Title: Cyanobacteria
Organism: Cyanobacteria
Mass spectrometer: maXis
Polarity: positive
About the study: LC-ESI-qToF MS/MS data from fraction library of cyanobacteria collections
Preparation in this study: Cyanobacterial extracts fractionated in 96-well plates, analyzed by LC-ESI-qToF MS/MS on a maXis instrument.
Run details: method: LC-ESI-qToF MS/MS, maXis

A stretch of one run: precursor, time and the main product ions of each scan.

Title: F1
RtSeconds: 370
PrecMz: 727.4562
peak_list:
  727.4588: 100
  446.2508: 8
  447.2364: 7
  315.2351: 7
  245.1831: 5
  413.2527: 5
  580.2375: 5
  510.1746: 5
  165.1050: 5
  387.3582: 5
  257.1614: 5
  291.1077: 5
  435.2274: 5
  448.2639: 5
  408.2834: 4
  448.2007: 4
  368.2542: 4
  413.2041: 4
  598.8067: 4
  324.1805: 4
  701.0739: 4
  288.0867: 4
  341.2002: 4
  529.1328: 4
  684.1359: 4
  149.0958: 4
  343.1292: 4
  650.3736: 4
  723.5140: 4
  227.1209: 4
  313.2133: 4
  187.1427: 4
  408.2271: 4
  434.2511: 4
  390.2603: 3
  416.3006: 3

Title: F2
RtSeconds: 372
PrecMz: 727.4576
peak_list:
  727.4601: 100
  321.0792: 7
  140.0773: 6
  432.2151: 6
  724.5153: 6
  474.7596: 6
  567.7400: 6
  724.4452: 6
  610.3200: 5
  636.4503: 5
  410.2114: 5
  415.2532: 5
  459.7592: 5
  253.1113: 5
  689.7267: 5
  424.2560: 5
  582.1511: 5
  381.2054: 5
  576.2742: 5
  706.0457: 5
  713.4313: 5
  239.7597: 4
  411.2260: 4
  641.3382: 4
  167.0849: 4
  434.2174: 4
  483.7170: 4
  315.1071: 4
  464.2636: 4
  433.2365: 4

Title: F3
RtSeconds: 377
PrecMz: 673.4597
peak_list:
  359.2168: 100
  337.2344: 30
  360.2234: 29
  257.1136: 21
  341.2081: 21
  235.1290: 15
  361.2356: 15
  376.2663: 12
  246.1190: 10
  145.0269: 9
  375.2434: 9
  195.1631: 8
  358.1921: 8
  249.7447: 8
  232.0453: 7
  657.3919: 7
  187.0720: 7
  275.0703: 7
  236.1085: 7
  450.2046: 7
  95.1100: 7
  231.0908: 7
  239.0981: 7
  245.1147: 7
  673.4617: 7
  310.0937: 6
  377.1758: 6
  395.2280: 6
  275.1424: 6
  671.3417: 6
  133.0659: 6
  274.1502: 6
  315.1042: 6
  342.2082: 6
  343.2437: 6
  362.2400: 6

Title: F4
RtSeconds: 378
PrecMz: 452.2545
peak_list:
  450.2198: 100
  449.2306: 55
  448.2239: 6
  354.2141: 6
  216.1799: 5
  128.0631: 5
  374.2437: 5
  306.1702: 5
  410.2379: 5
  207.0978: 5
  319.2899: 5
  335.2161: 5
  433.2521: 4
  281.0968: 4
  197.0665: 4
  212.1285: 4
  330.2391: 4
  404.3199: 4
  192.0753: 4
  243.0872: 4
  318.9486: 4
  443.7162: 4
  145.0651: 4
  152.9945: 4
  434.3298: 4
  210.1476: 4
  355.2373: 4
  413.2849: 4
  153.0462: 4
  351.2799: 4
  439.2336: 4
  291.1878: 4
  319.2330: 4
  405.1567: 4
  111.0420: 3
  302.9818: 3

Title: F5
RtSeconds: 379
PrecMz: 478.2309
peak_list:
  478.2335: 100
  341.2034: 11
  476.2629: 11
  179.0773: 9
  272.0283: 8
  250.1823: 8
  193.0859: 8
  433.1605: 8
  303.2344: 7
  333.2364: 7
  231.0878: 7
  332.1365: 7
  415.1963: 7
  178.0560: 7
  269.1083: 7
  166.9819: 7
  288.0830: 7
  448.1748: 7
  200.0416: 6
  247.0873: 6
  474.2133: 6
  247.1343: 6
  251.0447: 6
  251.2308: 6
  353.2035: 6
  199.0268: 6
  378.2309: 6
  476.3261: 6
  200.0726: 6
  234.0835: 6
  383.2123: 6
  446.2767: 6
  447.0712: 6
  149.1320: 6
  439.5043: 6
  273.1389: 6

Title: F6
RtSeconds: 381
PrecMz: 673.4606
peak_list:
  359.2157: 100
  337.2348: 40
  360.2201: 28
  341.2086: 21
  375.2496: 20
  671.2631: 13
  235.1269: 10
  103.9841: 9
  217.0832: 9
  177.1280: 9
  342.2078: 8
  583.2535: 8
  357.1523: 7
  361.2283: 6
  151.0998: 6
  131.0052: 5
  281.0731: 5
  335.1829: 5
  539.2515: 5
  337.7529: 5
  369.0064: 5
  540.2271: 4
  176.1174: 4
  191.0745: 4
  359.1503: 4
  227.1206: 4
  262.1638: 4
  371.2066: 4
  659.2288: 4
  294.1168: 4
  518.1840: 4
  437.2583: 4
  115.8963: 4
  155.1013: 4
  182.9167: 4
  205.0807: 4

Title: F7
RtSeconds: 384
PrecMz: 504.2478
peak_list:
  504.2486: 100
  192.1026: 2
  444.2298: 2
  232.0903: 1
  502.0478: 1
  192.0502: 1
  446.2220: 1
  488.2192: 1
  498.5280: 1
  410.9856: 1
  484.7636: 1
  471.7246: 1
  397.1286: 1
  445.2287: 1
  251.1078: 1
  473.2387: 1
  193.1080: 1
  146.0686: 1
  201.1042: 1
  313.3397: 1
  469.3132: 1
  231.1652: 1
  419.2044: 1
  148.0815: 1
  410.2758: 1
  453.2506: 1
  471.4826: 1
  398.2597: 1
  450.4908: 1
  478.2697: 1
  306.1873: 1
  352.8777: 1
  412.8476: 1
  435.2298: 1
  447.2610: 1
  461.0103: 1

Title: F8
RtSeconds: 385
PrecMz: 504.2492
peak_list:
  444.2311: 100
  164.1036: 67
  472.2489: 50
  468.3065: 43
  251.1956: 42
  485.3508: 41
  123.1189: 38
  484.3884: 38
  448.2250: 37
  454.2888: 36
  495.8210: 36

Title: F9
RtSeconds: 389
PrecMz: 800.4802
peak_list:
  448.2229: 100
  450.2213: 35
  449.2258: 28
  375.2496: 25
  376.2539: 6
  451.2234: 5
  446.2420: 3
  396.2428: 3
  447.2467: 3
  432.2213: 2
  335.1641: 2

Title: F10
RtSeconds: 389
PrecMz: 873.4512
peak_list:
  448.2234: 100
  450.2200: 34
  449.2259: 26
  446.2426: 9
  451.2245: 6

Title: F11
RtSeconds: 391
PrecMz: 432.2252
peak_list:
  432.2268: 100
  430.2121: 44
  429.2409: 6
  397.2145: 3
  429.4492: 2
  396.2625: 2
  201.0519: 2
  180.0986: 2
  427.2292: 2
  331.2312: 2
  162.0920: 2
  369.2422: 2
  425.2161: 2
  163.0926: 2
  379.2067: 2
  337.2339: 2
  341.2263: 2
  388.2264: 2
  173.1342: 1
  429.3255: 1
  189.0915: 1
  179.1120: 1
  227.1267: 1
  255.2088: 1
  413.4466: 1
  164.0989: 1
  200.0761: 1
  394.2784: 1
  427.7723: 1
  181.1071: 1
  430.1176: 1
  307.1668: 1
  360.1075: 1
  146.0663: 1
  197.0720: 1
  268.2146: 1

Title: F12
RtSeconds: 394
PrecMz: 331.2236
peak_list:
  331.2247: 100
  329.2525: 5
  116.0516: 4
  329.1653: 4
  268.1296: 3
  320.0508: 3
  176.1121: 3
  171.1141: 3
  155.1111: 3
  175.1532: 3
  163.0703: 3
  68.0534: 3
  154.0941: 3
  197.0453: 3
  183.1320: 3
  199.1446: 3
  213.1620: 2
  307.1525: 2
  217.0894: 2
  320.1891: 2
  235.1197: 2
  298.1647: 2
  313.6743: 2
  253.2092: 2
  318.1147: 2
  91.0566: 2
  210.1819: 2
  170.0277: 2
  100.0756: 2
  145.0937: 2
  251.1613: 2
  121.1019: 2
  138.1384: 2
  235.1686: 2
  147.1216: 2
  180.0799: 2

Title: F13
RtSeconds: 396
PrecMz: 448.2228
peak_list:
  448.2251: 100
  446.2435: 43
  446.1821: 1

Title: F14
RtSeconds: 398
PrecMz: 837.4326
peak_list:
  430.2130: 100
  432.2104: 34
  431.2156: 22
  394.2357: 9
  433.2133: 6
  395.2377: 2

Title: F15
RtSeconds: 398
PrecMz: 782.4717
peak_list:
  375.2504: 100
  376.2551: 22
  430.2102: 20
  432.2105: 12
  431.2138: 8
  433.2095: 4
  375.3053: 4
  394.2319: 4
  378.2622: 2
  447.1857: 2

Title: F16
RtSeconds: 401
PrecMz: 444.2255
peak_list:
  444.2198: 100
  410.2181: 72
  270.1179: 42
  279.2275: 41
  114.0079: 39
  411.2355: 38
  253.9857: 37
  441.2999: 37
  208.1728: 36
  145.0601: 32
  165.0949: 32
  187.0307: 32
  385.3038: 32
  109.0647: 31
  112.0150: 31
  133.0977: 31
  287.9106: 31
  152.1167: 30
  383.2635: 30
  375.6805: 30
  198.0900: 29
  411.2961: 29
  413.2680: 29
  249.1122: 28
  375.2948: 28
  366.2644: 27
  407.9810: 27
  165.9906: 26
  192.1459: 26
  375.1946: 26
  173.1141: 26
  288.1995: 26
  335.1589: 26
  364.2430: 26
  427.1423: 26
  440.9404: 26

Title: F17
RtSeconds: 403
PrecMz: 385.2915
peak_list:
  385.2931: 100
  176.0791: 8
  234.0881: 6
  315.1720: 6
  347.2560: 5
  102.0807: 5
  194.0860: 4
  363.2610: 4
  323.2177: 4
  122.0283: 4
  270.3139: 4
  273.1659: 4
  117.8826: 4
  161.0642: 4
  185.1390: 4
  140.0635: 4
  266.1040: 4
  292.1242: 4
  324.2023: 4
  383.3073: 4
  257.1125: 4
  265.0989: 4
  348.2989: 4
  119.0458: 4
  215.1394: 4
  258.1520: 4
  326.3200: 4
  233.1927: 4
  299.1939: 4
  302.9129: 4
  199.0188: 3
  205.0183: 3
  268.2151: 3
  214.9789: 3
  383.2217: 3
  299.2180: 3

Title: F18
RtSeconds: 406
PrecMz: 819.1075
peak_list:
  422.0447: 100
  420.0517: 74
  386.0715: 58
  384.0716: 46
  424.0481: 23
  421.0608: 15
  423.0544: 15
  385.0756: 13
  387.0649: 12
  448.2278: 11
  290.1387: 11
  328.1134: 9
  386.2384: 8
  388.0656: 7
  103.8536: 7
  434.2175: 7
  450.2120: 7
  425.0519: 6
  609.1112: 6
  430.2135: 6
  353.3379: 6
  525.2208: 6
  426.2958: 6
  738.0015: 6
  171.0212: 5
  623.3640: 5
  326.1131: 5
  239.1253: 5
  343.3611: 5
  208.0036: 5
  431.2161: 5
  353.1995: 5
  354.0486: 5
  451.2643: 5
  258.8906: 5
  295.1724: 5

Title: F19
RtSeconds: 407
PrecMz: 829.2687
peak_list:
  430.2109: 100
  432.2086: 44
  431.2151: 29
  433.2143: 13
  394.2345: 12
  388.0671: 6
  384.0692: 4
  422.0496: 4
  395.2416: 4
  288.9180: 4
  420.0442: 3
  611.1119: 3
  741.7312: 3
  386.0725: 3
  396.2368: 2
  156.1092: 2
  385.0816: 2
  394.3178: 2
  226.9503: 2
  418.1906: 2
  326.6789: 2
  435.3862: 2

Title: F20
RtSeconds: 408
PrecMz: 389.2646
peak_list:
  389.2657: 100
  234.0885: 15
  119.0795: 12
  335.2195: 11
  274.9312: 11
  234.1171: 10
  349.6924: 10
  358.2216: 10
  261.2110: 9
  269.1182: 9
  171.1247: 9
  264.1980: 9
  299.1642: 9
  96.0925: 9
  387.1904: 9
  123.0679: 8
  185.1170: 8
  309.1826: 8
  97.9646: 8
  288.0898: 8
  345.1890: 8
  147.0783: 8
  199.1476: 8
  211.7546: 8
  222.1544: 8
  305.1053: 8
  316.1817: 8
  271.1265: 7
  253.1303: 7
  237.1222: 7
  287.1062: 7
  291.1448: 7
  387.2549: 6

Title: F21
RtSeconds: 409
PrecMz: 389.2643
peak_list:
  389.2645: 100
  261.1983: 15
  387.2486: 13
  372.2851: 12
  177.0644: 11
  221.1138: 10
  305.2133: 10
  140.0531: 10
  262.1805: 10
  323.2188: 10
  277.0805: 10
  153.0535: 9
  244.0873: 9
  345.1892: 9
  165.1331: 8
  177.9314: 8
  244.8683: 8
  299.1579: 8
  350.1878: 8
  287.0944: 8
  353.6636: 8
  90.9808: 8
  189.0833: 8
  235.0896: 8
  237.1263: 8
  282.1220: 8
  371.2006: 8
  295.2068: 8
  356.2883: 8
  183.0838: 8
  236.0946: 8
  186.1257: 7
  234.0894: 7
  263.1736: 7
  315.1783: 7
  135.0659: 7

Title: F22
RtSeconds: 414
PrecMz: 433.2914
peak_list:
  433.2928: 100
  430.2109: 8
  431.2133: 8
  400.2841: 5
  401.2935: 3
  321.1796: 3
  279.0518: 2
  226.9479: 2
  293.1383: 2
  145.0676: 2
  358.6929: 2
  112.0004: 2
  367.2962: 2
  147.1339: 2
  122.1029: 2
  363.6703: 2
  124.1123: 1
  245.1986: 1
  308.1060: 1
  422.2624: 1
  171.0629: 1
  223.0096: 1
  382.2713: 1
  135.1169: 1
  142.0606: 1
  333.2368: 1
  174.0741: 1
  281.1302: 1
  166.1243: 1
  224.1994: 1
  220.9400: 1
  294.1410: 1
  320.1618: 1
  395.2463: 1
  239.1809: 1
  311.3106: 1

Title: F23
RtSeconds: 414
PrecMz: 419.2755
peak_list:
  419.2760: 100
  384.0743: 17
  386.0761: 5
  376.4067: 4
  171.0676: 4
  221.1116: 4
  303.1724: 4
  294.0761: 3
  350.9070: 3
  395.2039: 3
  307.0868: 3
  417.3895: 3
  167.9015: 3
  385.0904: 3
  135.0452: 3
  135.0891: 3
  151.0951: 3
  319.2117: 3
  376.1982: 3
  187.0773: 3
  145.9366: 3
  150.8506: 3
  318.2364: 3
  203.1416: 3
  372.9397: 3
  389.0089: 3
  252.1246: 2
  342.2081: 2
  413.4347: 2
  178.8911: 2
  207.0033: 2
  216.9206: 2
  293.1213: 2
  120.0859: 2
  296.2507: 2

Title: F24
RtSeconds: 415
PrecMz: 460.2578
peak_list:
  460.2606: 100
  408.2312: 2
  325.1739: 2
  356.1212: 2
  444.2951: 1
  328.1305: 1
  457.3945: 1
  147.0808: 1
  130.0641: 1
  389.1229: 1
  358.1229: 1
  183.1512: 1
  219.1040: 1
  243.0283: 1
  396.1383: 1
  427.2131: 1
  223.0573: 1
  326.1615: 1
  116.9294: 1
  324.0838: 1
  443.2131: 1
  210.0035: 1
  362.8701: 1
  391.3402: 1
  107.0541: 1
  119.0814: 1
  190.0836: 1
  211.1124: 1
  115.0560: 1
  325.0482: 1
  218.0947: 1
  380.0450: 1
  400.2764: 1
  213.0692: 1
  367.8801: 1
  392.1162: 1

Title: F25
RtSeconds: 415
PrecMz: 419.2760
peak_list:
  419.2764: 100
  386.2713: 14
  384.0726: 9
  385.0763: 7
  293.1415: 6
  387.2839: 5
  248.2058: 5
  283.0656: 5
  284.0643: 5
  303.1447: 5
  394.0061: 5
  313.8053: 5
  166.0388: 5
  321.1811: 5
  322.2520: 5
  320.9101: 4
  262.0225: 4
  371.1165: 4
  135.0545: 4
  187.0719: 4
  318.2412: 4
  357.9508: 4
  156.1020: 4
  261.9097: 4
  265.8149: 4
  130.0641: 4
  237.0007: 4
  291.2979: 4
  305.9092: 4
  128.9656: 4
  265.1631: 4
  350.1880: 4
  417.2154: 4
  149.0278: 4
  239.1041: 4
  373.2243: 4

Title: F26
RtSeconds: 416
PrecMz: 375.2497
peak_list:
  375.2498: 100
  145.0755: 7
  373.2320: 6
  259.2433: 6
  109.0795: 6
  335.2417: 6
  172.1240: 6
  187.9767: 5
  135.0753: 5
  308.1305: 5
  342.2487: 5
  357.1042: 5
  158.9670: 5
  225.9767: 5
  319.2473: 5
  305.2049: 5
  318.2347: 5
  263.0931: 4
  242.1975: 4
  248.1540: 4
  269.1903: 4
  276.1869: 4
  171.0728: 4
  171.1171: 4
  234.1965: 4
  333.1389: 4

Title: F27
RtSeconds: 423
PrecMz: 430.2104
peak_list:
  430.2101: 100
  226.9508: 86
  333.1617: 36
  400.2803: 31
  411.1150: 31
  394.2548: 30
  408.1062: 28
  428.2788: 28
  130.0277: 25
  224.7575: 25
  273.1786: 24
  133.0153: 24
  200.8279: 22
  91.9382: 21
  145.0795: 21
  377.1753: 21
  176.1123: 21
  199.0746: 21
  213.0483: 21
  334.1637: 21
  428.2335: 21
  267.2182: 20
  275.0270: 20
  399.3211: 20
  118.0813: 20
  395.4688: 20
  127.0651: 20
  293.1404: 20
  364.8628: 20
  133.0841: 19
  140.1481: 19
  378.1073: 19
  427.2336: 19
  219.0419: 19
  318.2416: 19
  393.2241: 19

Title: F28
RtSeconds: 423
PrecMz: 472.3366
peak_list:
  472.3409: 100
  163.0756: 29
  178.0641: 29
  278.2112: 28
  470.2712: 27
  470.3185: 26
  157.1030: 23
  416.2638: 22
  164.1065: 22
  170.0538: 21
  303.1168: 21
  440.2852: 21
  270.1084: 20
  148.0686: 20
  435.1347: 20
  143.0919: 18
  186.0470: 18
  440.7112: 18
  468.2001: 18
  163.1137: 18
  252.1403: 18
  447.1140: 18
  178.0907: 17
  339.1664: 17
  447.6949: 17
  203.0678: 16
  324.1839: 16
  133.0658: 16
  147.8126: 16
  226.1650: 16
  317.0959: 16
  392.3011: 16
  470.1745: 16
  274.1399: 16
  325.1234: 16
  267.1207: 15

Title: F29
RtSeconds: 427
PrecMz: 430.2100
peak_list:
  430.2097: 100
  271.1525: 63
  131.0849: 49
  296.2607: 48
  428.2584: 45
  226.9498: 42
  400.2824: 41
  232.9307: 38
  293.1459: 36
  173.0486: 34
  299.2172: 34
  179.1810: 33
  214.1824: 31
  263.0667: 31
  205.0633: 31
  268.2274: 31
  428.1547: 31
  133.0702: 30
  287.9173: 30
  162.1263: 29
  219.2154: 29
  319.1791: 29
  297.2684: 29
  425.2195: 28
  177.0906: 27
  284.1476: 27
  151.0924: 25
  311.2996: 25
  189.1296: 25
  332.2162: 25
  373.2504: 24
  295.1038: 23
  333.1601: 23
  353.7941: 23

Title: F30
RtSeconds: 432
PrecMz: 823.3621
peak_list:
  823.3650: 100
  763.3468: 17
  471.1981: 15
  765.3444: 11
  764.3539: 11
  331.1167: 10
  411.1782: 9
  531.2170: 8
  313.1046: 8
  393.1635: 6
  287.0898: 5
  666.2762: 5
  429.1792: 5
  373.1263: 5
  247.0956: 5
  275.1062: 4
  593.2042: 4
  305.1018: 4
  176.0858: 4
  289.0674: 4
  188.0420: 4
  472.2046: 4
  484.2355: 4
  425.2054: 4
  821.3445: 4
  315.1249: 3
  445.1551: 3
  327.1203: 3
  253.0829: 3
  430.2065: 3
  243.1327: 3
  821.4292: 3
  148.0526: 3
  195.9170: 3
  255.0782: 3
  354.8921: 3

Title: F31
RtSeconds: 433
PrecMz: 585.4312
peak_list:
  585.4328: 100
  428.2619: 4
  407.2499: 3
  463.0849: 3
  160.0929: 3
  564.2219: 3
  505.2187: 3
  156.0868: 3
  249.8510: 3
  313.8435: 3
  582.1989: 3
  132.8385: 3
  330.1627: 3
  241.1576: 3
  418.2350: 3
  242.9193: 3
  482.1817: 3
  147.1216: 3
  360.8969: 3
  549.2053: 3
  147.0878: 2
  282.1083: 2
  376.3174: 2
  492.8993: 2
  555.2906: 2
  574.3455: 2
  258.1097: 2
  353.2142: 2

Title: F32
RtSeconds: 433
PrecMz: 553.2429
peak_list:
  553.2421: 100
  480.2083: 14
  525.2114: 10
  481.2277: 9
  297.1930: 9
  464.2248: 9
  483.3054: 9
  321.1770: 8
  186.1255: 7
  206.1277: 7
  457.2145: 7
  272.1201: 7
  193.0167: 7
  225.0707: 7
  435.2131: 7
  479.2049: 7
  502.2840: 6
  551.2479: 6
  478.1812: 6
  160.0274: 6
  301.0964: 6
  362.1684: 6
  477.0561: 6
  478.2261: 6
  537.2936: 6
  195.0293: 6
  432.2116: 6
  381.2247: 6
  540.6016: 6
  262.9216: 5
  300.9099: 5
  520.7693: 5
  274.0770: 5
  453.1982: 5
  510.2412: 5
  251.1614: 5

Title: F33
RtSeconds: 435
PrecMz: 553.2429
peak_list:
  553.2417: 100
  480.2159: 19
  551.3359: 10
  509.2477: 9
  481.2234: 9
  550.3442: 8
  479.2264: 8
  408.2504: 8
  233.0644: 7
  437.2447: 7
  373.2196: 7
  285.1414: 7
  449.1525: 7
  496.2760: 7
  146.0613: 7
  207.1003: 7
  225.1452: 7
  344.8818: 7
  448.2335: 6
  482.2339: 6
  353.0570: 6
  407.1920: 6
  313.1774: 6
  219.0740: 6
  524.1976: 6
  220.9337: 6
  315.1104: 6
  537.0002: 6
  161.0587: 6
  340.2003: 6
  424.2288: 6
  450.2465: 6
  208.1010: 5
  224.9333: 5
  335.1499: 5
  436.2266: 5

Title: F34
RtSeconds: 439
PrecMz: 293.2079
peak_list:
  293.2085: 100
  160.1316: 12
  291.1906: 8
  143.0489: 7
  233.1982: 7
  226.9559: 7
  231.1755: 7
  97.9311: 6
  268.0743: 6
  221.1143: 6
  217.1900: 6
  291.1239: 6
  235.1290: 6
  222.9410: 5
  194.1548: 5
  61.9106: 5
  112.1246: 5
  158.9604: 5
  119.0889: 5
  121.1063: 5
  140.1102: 5
  291.2635: 5
  142.1198: 5
  273.2167: 5
  237.1872: 5
  247.0810: 5
  205.2144: 5
  238.9221: 5
  133.1047: 5
  215.0834: 5
  225.1274: 5
  231.1029: 5
  275.2083: 5
  139.1085: 4
  219.2126: 4
  165.1277: 4

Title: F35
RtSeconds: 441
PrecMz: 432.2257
peak_list:
  432.2272: 100
  430.3159: 15
  226.9473: 12
  352.9940: 11
  393.2083: 10
  430.2276: 10
  430.1976: 10
  381.7305: 8
  409.1844: 8
  257.2315: 7
  360.2360: 7
  185.1333: 7
  363.0518: 7
  112.0741: 7
  381.4156: 7
  418.1419: 7
  331.1257: 7
  375.1527: 6
  397.2484: 6
  398.2401: 6
  323.1205: 6
  150.0937: 6
  353.2370: 6
  430.3778: 6

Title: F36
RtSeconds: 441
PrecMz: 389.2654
peak_list:
  374.3034: 100
  221.1770: 97
  389.2694: 83
  250.1782: 67
  290.2118: 42
  178.1233: 29
  222.1779: 26
  220.1673: 25
  152.0702: 25
  167.0335: 23
  159.0422: 19
  177.1200: 19
  223.0274: 19
  192.1335: 19
  215.9865: 18
  251.1869: 18
  360.2398: 18
  191.0753: 18
  176.8102: 17
  236.1651: 17
  264.1981: 17
  277.2063: 17
  347.1368: 17
  387.2508: 17
  251.1585: 16
  315.1851: 16
  205.0094: 16
  252.7981: 16
  349.1718: 16
  278.2046: 15
  289.1787: 15
  295.1213: 15
  347.1850: 15
  164.1091: 14
  369.2413: 12

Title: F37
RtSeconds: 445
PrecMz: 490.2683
peak_list:
  490.2706: 100
  392.3107: 14
  487.3577: 8
  488.3209: 7
  488.3572: 7
  288.9237: 7
  262.1751: 5
  263.1821: 5
  278.2104: 5
  158.9691: 4
  350.6905: 4
  359.1639: 4
  213.0743: 3
  302.1127: 3
  442.1243: 3
  391.1981: 3
  428.1757: 3
  194.1244: 3
  390.1085: 3
  178.0933: 3
  385.2261: 3
  137.0576: 3
  320.1401: 3
  406.7322: 3
  135.0820: 3
  166.0883: 3
  217.0815: 3
  226.9487: 3
  148.0719: 3
  199.1083: 3
  293.0189: 3
  306.1548: 3
  434.1885: 3
  488.2653: 3
  136.1760: 3
  376.1747: 3

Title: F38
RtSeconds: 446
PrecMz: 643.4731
peak_list:
  643.4741: 100
  277.1764: 5
  308.2105: 5
  471.1630: 5
  270.1541: 5
  373.1662: 5
  341.1725: 4
  277.1423: 4
  162.1087: 4
  418.3371: 4
  402.9002: 4
  391.1390: 4
  478.7749: 4
  262.1736: 4
  276.1205: 4
  272.1302: 4
  641.3399: 4
  325.1914: 4
  378.1072: 4
  516.4415: 3
  275.1589: 3
  403.2918: 3
  616.5900: 3
  301.1691: 3
  407.2823: 3
  550.8346: 3
  619.1030: 3
  433.2891: 3
  175.0310: 3
  632.9557: 3
  404.2267: 3
  392.3235: 3
  635.1548: 3
  402.2773: 2
  640.2709: 2

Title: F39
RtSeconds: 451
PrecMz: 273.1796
peak_list:
  273.1792: 100
  230.2188: 36
  229.2167: 12
  212.2077: 8
  115.0731: 7
  257.1422: 7
  271.1496: 6
  248.2315: 6
  121.1437: 5
  230.2568: 5
  61.9342: 5
  196.1261: 5
  211.2033: 5
  107.9496: 5
  196.0286: 5
  231.1395: 5
  232.2270: 5
  131.1079: 5
  129.9075: 4
  177.8385: 4
  235.2178: 4
  231.2216: 4
  271.2152: 4
  241.1023: 4
  103.0743: 4
  271.2447: 4
  271.3234: 4
  176.1229: 4

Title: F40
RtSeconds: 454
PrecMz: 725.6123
peak_list:
  374.3017: 100
  375.3054: 18
  654.3342: 8
  376.3114: 8
  395.2350: 8
  303.1870: 7
  723.4650: 6
  495.3553: 6
  346.1656: 6
  521.7327: 6
  717.7326: 6
  203.0704: 6
  391.9185: 6
  145.0721: 6
  531.4280: 6
  156.1489: 5
  681.3735: 5
  358.1009: 5
  386.1639: 5
  442.2538: 5
  345.1629: 5
  373.2313: 5
  559.2127: 5
  564.6428: 5
  680.3972: 5
  430.2042: 5
  273.1705: 5
  285.1756: 5
  357.1675: 5
  370.3112: 5
  262.0091: 4
  267.1761: 4
  432.2207: 4
  273.0764: 4
  304.1846: 4
  369.2319: 4
